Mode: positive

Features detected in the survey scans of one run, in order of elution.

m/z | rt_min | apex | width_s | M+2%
267.951 | 0.11 | 3.3e4 | 7 | -
304.642 | 0.14 | 2.3e4 | 5 | -
609.238 | 0.36 | 5.7e4 | 7 | -
1360.762 | 0.36 | 3.5e4 | 15 | -
312.998 | 0.36 | 3.4e4 | 13 | -
1114.554 | 0.36 | 3.2e4 | 7 | -
405.210 | 0.36 | 3.1e4 | 7 | -
405.196 | 0.36 | 2.9e4 | 7 | -
834.410 | 0.36 | 2.7e4 | 9 | -
641.271 | 0.36 | 2.5e4 | 7 | -
154.001 | 0.36 | 2.3e4 | 7 | -
304.646 | 0.36 | 2.2e4 | 15 | -
405.461 | 0.36 | 2.2e4 | 7 | -
405.201 | 0.36 | 2.0e4 | 7 | -
307.989 | 0.36 | 2.0e4 | 7 | -
570.326 | 0.36 | 2.0e4 | 11 | -
304.645 | 0.36 | 1.9e4 | 7 | -
609.230 | 0.36 | 1.8e4 | 7 | -
609.314 | 0.36 | 1.7e4 | 7 | -
405.447 | 0.36 | 1.7e4 | 15 | -
269.948 | 0.36 | 1.6e4 | 7 | -
309.986 | 0.36 | 1.6e4 | 7 | -
657.266 | 0.36 | 1.5e4 | 15 | -
405.205 | 0.36 | 1.4e4 | 13 | -
1362.768 | 0.36 | 1.4e4 | 26 | -
154.998 | 0.36 | 1.3e4 | 7 | -
608.275 | 0.36 | 1.3e4 | 7 | -
811.878 | 0.36 | 1.3e4 | 7 | -
579.270 | 0.36 | 1.2e4 | 7 | -
308.009 | 0.36 | 1.2e4 | 7 | -
154.999 | 0.36 | 1.1e4 | 7 | -
1101.556 | 0.36 | 1.1e4 | 7 | -
405.451 | 0.36 | 1.1e4 | 7 | -
305.142 | 0.36 | 1.0e4 | 13 | -
154.001 | 0.36 | 1.0e4 | 17 | -
611.300 | 0.36 | 9.5e3 | 9 | -
405.219 | 0.36 | 9.5e3 | 9 | -
609.221 | 0.36 | 9.2e3 | 13 | -
1123.054 | 0.36 | 9.0e3 | 18 | -
1081.224 | 0.36 | 8.8e3 | 23 | -
311.001 | 0.49 | 5.4e4 | 23 | -
811.401 | 0.49 | 3.2e4 | 15 | -
1080.552 | 0.49 | 1.4e4 | 8 | -
1101.618 | 0.49 | 1.3e4 | 23 | -
818.899 | 0.49 | 9.1e3 | 18 | -
236.184 | 0.55 | 2.5e4 | 10 | -
267.951 | 0.60 | 2.7e4 | 16 | -
154.001 | 0.66 | 1.1e4 | 10 | -
236.184 | 0.96 | 4.4e4 | 38 | -
1101.617 | 0.96 | 1.4e4 | 20 | -
312.998 | 0.96 | 1.2e4 | 13 | -
380.032 | 1.02 | 1.4e4 | 16 | -
236.184 | 1.05 | 3.5e4 | 9 | -
311.001 | 1.18 | 4.9e4 | 8 | -
304.641 | 1.21 | 4.7e4 | 14 | -
810.336 | 1.21 | 3.4e4 | 13 | -
405.460 | 1.21 | 1.5e4 | 10 | -
1124.723 | 1.21 | 1.4e4 | 89 | -
235.179 | 1.26 | 4.4e4 | 8 | -
1360.766 | 1.28 | 3.8e4 | 20 | -
810.455 | 1.28 | 3.6e4 | 15 | -
405.210 | 1.28 | 2.9e4 | 15 | -
380.032 | 1.28 | 2.8e4 | 23 | -
812.424 | 1.28 | 2.7e4 | 7 | -
834.410 | 1.28 | 2.4e4 | 18 | -
154.001 | 1.28 | 1.9e4 | 7 | -
307.989 | 1.28 | 1.8e4 | 12 | -
1104.710 | 1.28 | 1.7e4 | 37 | -
1362.771 | 1.28 | 1.5e4 | 24 | -
405.452 | 1.28 | 1.3e4 | 7 | -
309.986 | 1.28 | 1.1e4 | 12 | -
1080.556 | 1.28 | 9.5e3 | 14 | -
154.998 | 1.28 | 9.2e3 | 12 | -
1081.224 | 1.28 | 8.8e3 | 20 | -
1123.719 | 1.31 | 2.1e4 | 124 | -
1102.636 | 1.31 | 1.5e4 | 24 | -
1362.268 | 1.42 | 3.7e4 | 29 | -
307.989 | 1.42 | 2.2e4 | 10 | -
609.230 | 1.42 | 2.0e4 | 7 | -
309.985 | 1.42 | 1.7e4 | 26 | -
154.999 | 1.42 | 1.4e4 | 15 | -
308.977 | 1.42 | 1.2e4 | 8 | -
550.853 | 1.42 | 9.8e3 | 8 | -
818.897 | 1.51 | 9.8e3 | 18 | -
657.267 | 1.53 | 1.6e4 | 22 | -
117.590 | 1.53 | 1.2e4 | 9 | -
579.272 | 1.53 | 1.2e4 | 11 | -
405.219 | 1.53 | 9.0e3 | 27 | -
304.634 | 1.56 | 5.3e4 | 9 | -
405.196 | 1.56 | 5.2e4 | 9 | -
641.270 | 1.56 | 4.6e4 | 9 | -
311.992 | 1.56 | 3.7e4 | 9 | -
1114.552 | 1.56 | 3.7e4 | 11 | -
405.447 | 1.56 | 3.0e4 | 9 | -
818.398 | 1.56 | 2.8e4 | 11 | -
304.646 | 1.56 | 2.8e4 | 9 | -
304.637 | 1.56 | 2.7e4 | 9 | -
534.938 | 1.56 | 2.7e4 | 7 | -
608.273 | 1.56 | 2.6e4 | 9 | -
1080.552 | 1.56 | 2.6e4 | 9 | -
